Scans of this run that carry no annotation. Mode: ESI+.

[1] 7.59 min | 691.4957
small peaks (0-8%): [177.113,688.553,89.058,429.727,671.506,210.157,525.179,450.320,689.458,671.408,689.493,134.089,610.412,689.389,377.220,398.984,657.394,158.084,256.157,310.155,386.243]
big peaks (33-100%): [691.494]

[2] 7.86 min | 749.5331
small peaks (0-8%): [101.071,676.935,195.064,239.090,639.070,648.468,101.091,247.182,493.337,176.139,365.298,457.264,617.324,163.121,193.073,261.179,438.340,726.806]
mid-size peaks (8-33%): [630.466,629.453,747.502]
big peaks (33-100%): [749.535]

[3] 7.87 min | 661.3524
mid-size peaks (8-33%): [542.437,474.657,659.448,117.092,315.233,178.113,219.060,541.213,643.428,226.035,457.367,475.295,647.105,186.122,259.171,659.080,409.269,642.443,294.017,81.030,241.099]
big peaks (33-100%): [661.356]

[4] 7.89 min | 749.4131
mid-size peaks (8-33%): [107.084,250.202,444.334,595.354,747.512,86.099,175.136,650.480,649.444,690.514,255.039,394.153,425.196,447.277,125.081,173.136,587.214,630.463,598.444,698.470]
big peaks (33-100%): [749.408,629.447]

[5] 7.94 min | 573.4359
small peaks (0-8%): [235.175,305.290,354.218,469.329,207.014,245.143,246.135]
mid-size peaks (8-33%): [571.268,539.984,554.336,177.092,184.063,405.320,567.300,181.098,557.416,407.323,115.965,571.349,261.139,570.840]
big peaks (33-100%): [573.435]

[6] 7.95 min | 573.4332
small peaks (0-8%): [95.091,106.053,508.425,349.295,571.443,493.343,528.160,333.165,554.964,570.472,115.042,262.179]
mid-size peaks (8-33%): [195.126,570.399,149.048,311.888,165.019,505.341,143.093,278.038,327.302]
big peaks (33-100%): [573.433]

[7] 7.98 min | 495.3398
mid-size peaks (8-33%): [115.111,81.032,493.400,101.096,175.126,427.233,291.764,255.145,348.286,163.080,249.212,307.258,493.349,173.150,299.279,225.126,484.356,158.121,444.713,339.170,479.904]
big peaks (33-100%): [495.339]

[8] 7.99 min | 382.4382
mid-size peaks (8-33%): [205.195,325.229,245.903,288.799,303.146,109.101,362.833,105.064,167.108,361.817,127.931]
big peaks (33-100%): [382.439]

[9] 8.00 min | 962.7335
mid-size peaks (8-33%): [230.912,309.133,806.273,249.150]
big peaks (33-100%): [962.743,115.113,173.131,268.181,453.327,714.470,467.359,174.155,958.689,117.096,152.080,307.147,781.495,231.194,349.269,885.089,648.415,155.183]

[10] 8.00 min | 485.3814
mid-size peaks (8-33%): [233.169,175.131,387.287,268.997,272.191,173.161,177.113,193.051,231.194,101.094,312.225,482.833,290.229,83.034,173.113,405.271,173.144,218.042,445.323]
big peaks (33-100%): [485.378,115.114,117.090]

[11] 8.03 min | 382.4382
mid-size peaks (8-33%): [101.074,328.832,326.791,156.984,267.842,338.827,169.086,361.826,350.916,271.318,339.347,365.334,380.190,359.009]
big peaks (33-100%): [382.443]

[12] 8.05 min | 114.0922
mid-size peaks (8-33%): [75.948]
big peaks (33-100%): [114.092]

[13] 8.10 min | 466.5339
mid-size peaks (8-33%): [392.709,97.107,368.691,165.111,253.145,450.456,101.058,251.128,252.126,405.159,410.148,400.375,411.315,449.354,197.076,282.840,464.667]
big peaks (33-100%): [466.533]

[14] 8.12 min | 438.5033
mid-size peaks (8-33%): [113.130,423.320,241.090,111.080,229.200,235.181,262.895,422.349,171.018,265.079,309.126,395.231]
big peaks (33-100%): [438.502]

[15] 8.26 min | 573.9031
big peaks (33-100%): [573.911,133.086,254.144,563.212,562.934,244.167,570.319,166.087,167.002,562.921,342.343,89.061,219.880,563.431,565.390,146.093,437.230,487.305,169.197,175.128,221.146,253.284]

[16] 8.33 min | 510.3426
mid-size peaks (8-33%): [499.870,353.116,133.089,221.140,485.197,244.151,115.102,311.061,197.120,385.324,438.240,508.379,283.184,499.821,117.095,446.462,281.110,341.345,487.200,185.891,197.067]
big peaks (33-100%): [510.349]

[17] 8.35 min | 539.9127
mid-size peaks (8-33%): [81.030,97.102,249.207,483.376,151.146,333.172,349.255,389.219,407.299,241.171,311.211,291.208,233.171,251.172,289.249,402.750,174.163]
big peaks (33-100%): [115.113,117.092,231.195,173.154,175.134]

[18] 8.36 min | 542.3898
mid-size peaks (8-33%): [81.032,291.217,485.332,243.176,408.300,289.238,174.158,191.168,349.234,231.158,311.219,232.199,185.143,443.317,463.413]
big peaks (33-100%): [117.092,173.153,115.112,233.177,347.281,175.132,214.163]

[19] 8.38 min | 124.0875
mid-size peaks (8-33%): [107.062]
big peaks (33-100%): [124.087]

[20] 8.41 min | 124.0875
mid-size peaks (8-33%): [123.121,123.093,124.117]
big peaks (33-100%): [124.087]

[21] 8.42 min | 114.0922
mid-size peaks (8-33%): [82.972]
big peaks (33-100%): [114.092]

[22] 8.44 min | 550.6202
mid-size peaks (8-33%): [298.347,536.988,548.615,269.236,117.089,267.152,481.826,99.113,267.002,309.238,380.329,296.319,532.461,193.021,539.502,548.438,173.150,299.344,499.359,135.118,193.084]
big peaks (33-100%): [550.628]

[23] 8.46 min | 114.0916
mid-size peaks (8-33%): [114.351]
big peaks (33-100%): [114.092]

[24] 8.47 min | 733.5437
mid-size peaks (8-33%): [109.102,300.959,173.139,404.919,184.074,603.412,134.087,689.451,228.041,376.862,315.202,680.923,99.115,117.091,137.072,448.261,725.424,724.990,255.114,384.758]
big peaks (33-100%): [733.542,731.539]

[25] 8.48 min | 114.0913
mid-size peaks (8-33%): [93.005]
big peaks (33-100%): [114.092]

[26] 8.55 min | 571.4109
mid-size peaks (8-33%): [115.136,485.347,193.154,371.239,233.177,214.156,289.233,81.032,101.098,311.216,291.215,369.253,445.314,232.202,269.707,307.246,290.243]
big peaks (33-100%): [115.111,173.155,117.093,175.134,231.194]

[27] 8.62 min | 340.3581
small peaks (0-8%): [88.075,338.079,338.108,296.255,314.852,261.045]
big peaks (33-100%): [340.358]

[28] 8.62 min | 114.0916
mid-size peaks (8-33%): [96.082]
big peaks (33-100%): [114.092]

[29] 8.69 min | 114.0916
mid-size peaks (8-33%): [114.076,113.096]
big peaks (33-100%): [114.092]

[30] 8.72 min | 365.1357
small peaks (0-8%): [303.008]
mid-size peaks (8-33%): [251.122,230.129,175.126,319.143,363.183,251.188,223.198]
big peaks (33-100%): [365.139]

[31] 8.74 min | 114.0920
mid-size peaks (8-33%): [114.074,113.081,114.121]
big peaks (33-100%): [114.092]

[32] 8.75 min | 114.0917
mid-size peaks (8-33%): [113.070]
big peaks (33-100%): [114.092]

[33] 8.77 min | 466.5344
small peaks (0-8%): [463.423]
mid-size peaks (8-33%): [353.767,284.184,280.113,445.071,191.160,366.812]
big peaks (33-100%): [466.531,230.069]

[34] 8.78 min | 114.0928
small peaks (0-8%): [100.568]
big peaks (33-100%): [114.092]

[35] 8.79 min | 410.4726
small peaks (0-8%): [267.161,267.197,298.332]
mid-size peaks (8-33%): [174.149,359.254,395.393,353.210,391.329,310.279,396.420]
big peaks (33-100%): [410.467]

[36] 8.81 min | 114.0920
mid-size peaks (8-33%): [113.772,113.921]
big peaks (33-100%): [114.092]

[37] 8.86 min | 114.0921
small peaks (0-8%): [114.328]
mid-size peaks (8-33%): [113.111]
big peaks (33-100%): [114.092]

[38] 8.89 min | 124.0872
small peaks (0-8%): [124.032,124.120,123.993]
mid-size peaks (8-33%): [123.094]
big peaks (33-100%): [124.088]

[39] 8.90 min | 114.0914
small peaks (0-8%): [113.945,114.215]
big peaks (33-100%): [114.093]

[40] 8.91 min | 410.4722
small peaks (0-8%): [217.878]
mid-size peaks (8-33%): [239.097,257.001,257.048,240.964,365.289,249.147,229.053,367.202,355.231,349.005,408.007]
big peaks (33-100%): [410.474,173.153]

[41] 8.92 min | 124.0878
small peaks (0-8%): [124.038,123.960,122.973]
mid-size peaks (8-33%): [123.092]
big peaks (33-100%): [124.088]

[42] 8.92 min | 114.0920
mid-size peaks (8-33%): [114.055,114.128,113.117]
big peaks (33-100%): [114.092]

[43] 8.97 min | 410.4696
small peaks (0-8%): [186.222,351.225,261.895,371.672,393.230,330.704]
mid-size peaks (8-33%): [198.120,301.076,214.253,229.055,257.057,124.086,168.134,201.944,405.977,368.301,101.060,115.117,376.394,148.936,408.267]
big peaks (33-100%): [410.470]

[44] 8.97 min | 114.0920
small peaks (0-8%): [113.944]
mid-size peaks (8-33%): [114.067,113.857]
big peaks (33-100%): [114.091]

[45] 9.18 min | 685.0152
mid-size peaks (8-33%): [231.197,115.076,243.176,445.319,407.290,191.168,367.265,159.141,405.315,116.114,232.197,289.228,249.206,601.431,243.135,545.366,683.448]
big peaks (33-100%): [173.154,115.112,117.092,233.173,175.133]

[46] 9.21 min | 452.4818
mid-size peaks (8-33%): [190.904,265.082,165.101,155.061,228.230,284.820,101.064,210.013,248.314,312.306,450.385]
big peaks (33-100%): [452.485]

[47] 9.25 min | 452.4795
small peaks (0-8%): [340.348,215.119,90.976,209.159,433.260,256.272,435.358,367.151,336.845,354.366,450.210,209.929]
mid-size peaks (8-33%): [134.999,283.131,201.217,216.922,377.124]
big peaks (33-100%): [452.482]

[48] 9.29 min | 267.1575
big peaks (33-100%): [115.109,123.042,231.147,167.109,115.073,264.961,250.149,153.095,169.048,175.117]

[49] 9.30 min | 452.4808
small peaks (0-8%): [450.519,334.120,430.834,323.737,239.088,242.269,282.116,450.443,229.241,433.210,239.126,250.839,190.892,449.868,405.984]
mid-size peaks (8-33%): [116.116,201.203,228.238,355.158,200.204,213.166]
big peaks (33-100%): [452.486]

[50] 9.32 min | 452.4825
small peaks (0-8%): [450.257,236.130,404.252,308.848,90.975,391.048,437.198,280.736]
mid-size peaks (8-33%): [285.181,450.413,228.230,200.204,284.304,266.071,172.962,408.814,213.088,256.262,388.187]
big peaks (33-100%): [452.484]

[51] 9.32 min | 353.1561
mid-size peaks (8-33%): [201.149,124.074,335.304,155.105]
big peaks (33-100%): [353.159,351.219]

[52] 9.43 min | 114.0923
mid-size peaks (8-33%): [80.088]
big peaks (33-100%): [114.092]

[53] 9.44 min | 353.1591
small peaks (0-8%): [346.236]
mid-size peaks (8-33%): [121.101,116.100,88.051,284.119,173.156,225.137,333.785]
big peaks (33-100%): [351.214,353.156]

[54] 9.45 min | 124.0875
small peaks (0-8%): [123.088]
mid-size peaks (8-33%): [124.031,124.117]
big peaks (33-100%): [124.089]

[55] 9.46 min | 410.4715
small peaks (0-8%): [184.892,146.090,365.294,193.085]
mid-size peaks (8-33%): [115.111,183.098,203.139,309.327,190.900,395.273,285.295,240.962]
big peaks (33-100%): [410.472]

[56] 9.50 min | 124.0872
small peaks (0-8%): [83.067]
big peaks (33-100%): [124.088]

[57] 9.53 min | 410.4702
small peaks (0-8%): [314.850,393.252]
mid-size peaks (8-33%): [174.161,173.149,241.135,287.090,375.284,115.109,223.094,312.332,217.088,408.211,257.046,175.034,196.124,301.071,221.254,407.316,390.221]
big peaks (33-100%): [410.474]

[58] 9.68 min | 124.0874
small peaks (0-8%): [124.166]
mid-size peaks (8-33%): [123.092,123.071,124.120]
big peaks (33-100%): [124.087]

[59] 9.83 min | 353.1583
mid-size peaks (8-33%): [351.176,101.098,237.134,181.087,217.079,103.076,336.090,189.107,351.219,267.113]
big peaks (33-100%): [353.161]

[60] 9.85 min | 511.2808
small peaks (0-8%): [137.058,343.388,509.513,269.870,294.168,160.944,162.951,493.415,458.311]
mid-size peaks (8-33%): [511.283,144.937,509.572,321.231,286.988,178.958,469.380,508.341]
big peaks (33-100%): [142.939]

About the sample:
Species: Homo sapiens
Acquired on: maXis
This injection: time: Week 10; clinical group: healthy; material: skin swab, armpit; method: reverse phase C18, positive ESI, Maxis Impact II
Study: Lululemon clothes study
